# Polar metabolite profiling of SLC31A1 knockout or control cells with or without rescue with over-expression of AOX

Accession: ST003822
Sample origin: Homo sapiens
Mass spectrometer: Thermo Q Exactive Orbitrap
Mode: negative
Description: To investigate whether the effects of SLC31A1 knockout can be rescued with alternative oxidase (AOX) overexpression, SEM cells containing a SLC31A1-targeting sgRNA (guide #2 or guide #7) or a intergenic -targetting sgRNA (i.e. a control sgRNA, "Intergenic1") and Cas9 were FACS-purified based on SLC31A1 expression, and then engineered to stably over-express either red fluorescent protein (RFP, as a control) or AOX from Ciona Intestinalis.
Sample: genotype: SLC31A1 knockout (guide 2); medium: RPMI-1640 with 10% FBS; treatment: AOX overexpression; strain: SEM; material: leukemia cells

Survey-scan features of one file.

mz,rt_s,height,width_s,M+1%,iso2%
453.089,721,7.9e5,58,-,-
359.026,721,5.5e5,16,-,-
321.047,721,3.8e5,29,-,-
469.084,721,2.4e5,23,-,-
185.009,721,1.5e5,26,-,-
360.972,721,8.3e4,15,-,-
169.992,723,1.6e6,134,-,-
481.978,723,2.9e5,18,-,-
113.024,723,2.4e5,134,-,-
96.009,723,1.4e5,9,-,-
146.046,723,1.1e5,60,-,-
425.074,723,1.0e5,11,-,-
171.988,723,8.5e4,15,-,-
127.040,723,8.4e4,9,-,-
439.075,723,8.3e4,21,-,-
243.015,723,8.2e4,6,-,-
408.059,723,8.0e4,5,-,-
187.025,723,7.8e4,6,-,-
197.979,724,3.2e5,9,-,-
171.067,724,1.2e5,305,-,-
274.057,724,1.1e5,13,-,-
230.987,724,8.3e4,4,-,-
154.051,724,7.7e4,8,-,-
257.982,726,2.3e5,5,-,-
157.087,726,1.5e5,413,-,-
114.020,726,1.4e5,350,-,-
171.030,726,1.3e5,20,-,-
251.470,726,1.1e5,15,-,-
135.057,726,1.0e5,137,-,-
497.079,726,8.6e4,80,-,-
289.057,726,8.5e4,17,-,-
115.040,727,1.7e5,335,-,-
369.000,727,1.5e5,17,-,-
449.094,727,1.2e5,17,-,-
485.023,727,1.1e5,12,22,-
128.035,729,1.1e6,17,8,-
89.025,729,1.1e6,154,-,-
99.009,729,9.0e5,203,-,-
87.009,729,7.4e5,29,-,-
212.003,729,4.5e5,94,-,-
287.041,729,1.8e5,26,-,-
247.046,729,1.6e5,20,-,-
109.041,729,1.5e5,348,-,-
112.999,729,1.3e5,344,-,-
119.035,729,1.3e5,152,-,-
153.946,729,1.2e5,14,-,-
174.013,729,1.2e5,14,-,-
507.101,729,1.1e5,43,-,-
304.079,729,8.7e4,9,-,-
86.025,729,7.8e4,338,-,-
461.058,730,8.6e5,17,23,-
263.041,730,1.9e5,29,-,-
153.991,730,1.9e5,20,-,-
559.098,730,1.8e5,17,-,-
189.021,730,1.4e5,25,-,-
185.119,730,7.9e4,29,-,-
257.031,732,3.9e5,15,-,-
150.002,732,1.0e5,51,-,-
260.050,732,7.3e4,22,-,-
339.058,733,8.5e5,17,11,-
362.042,733,7.3e5,20,-,-
259.046,733,5.6e5,29,-,-
421.044,733,4.2e5,13,-,-
267.072,733,2.5e5,13,-,-
237.026,733,2.0e5,15,-,-
229.977,733,1.4e5,56,-,-
137.036,733,1.4e5,376,-,-
420.048,733,1.2e5,12,-,-
385.063,733,1.2e5,14,29,-
193.036,733,9.9e4,38,-,-
219.051,733,9.6e4,34,-,-
487.073,733,9.3e4,12,-,-
441.069,733,8.6e4,14,-,-
78.959,733,7.5e4,29,-,-
130.999,733,7.3e4,28,-,-
96.978,735,1.7e5,269,-,-
337.059,735,1.2e5,22,-,-
288.036,735,7.6e4,17,-,-
111.009,736,1.6e6,6,-,-
291.036,736,3.0e5,56,-,-
599.112,736,1.1e5,41,-,-
363.057,736,9.1e4,36,-,-
185.987,736,8.7e4,66,-,-
251.041,736,7.8e4,14,-,-
159.067,736,7.5e4,341,-,-
307.031,738,4.9e5,12,11,-
197.996,738,1.5e5,18,-,-
611.114,738,1.0e5,20,-,-
345.047,738,7.7e4,20,-,-
378.050,739,3.2e5,31,29,-
449.058,739,1.9e5,69,26,-
431.048,739,1.7e5,18,-,-
565.107,739,1.2e5,61,-,-
377.053,739,8.5e4,29,-,-
403.053,741,1.4e5,23,-,-
111.009,743,1.4e6,103,-,-
141.020,743,1.9e5,46,-,-
383.048,744,2.5e5,22,-,-
249.026,744,2.0e5,17,-,-
118.030,746,9.6e4,157,-,-
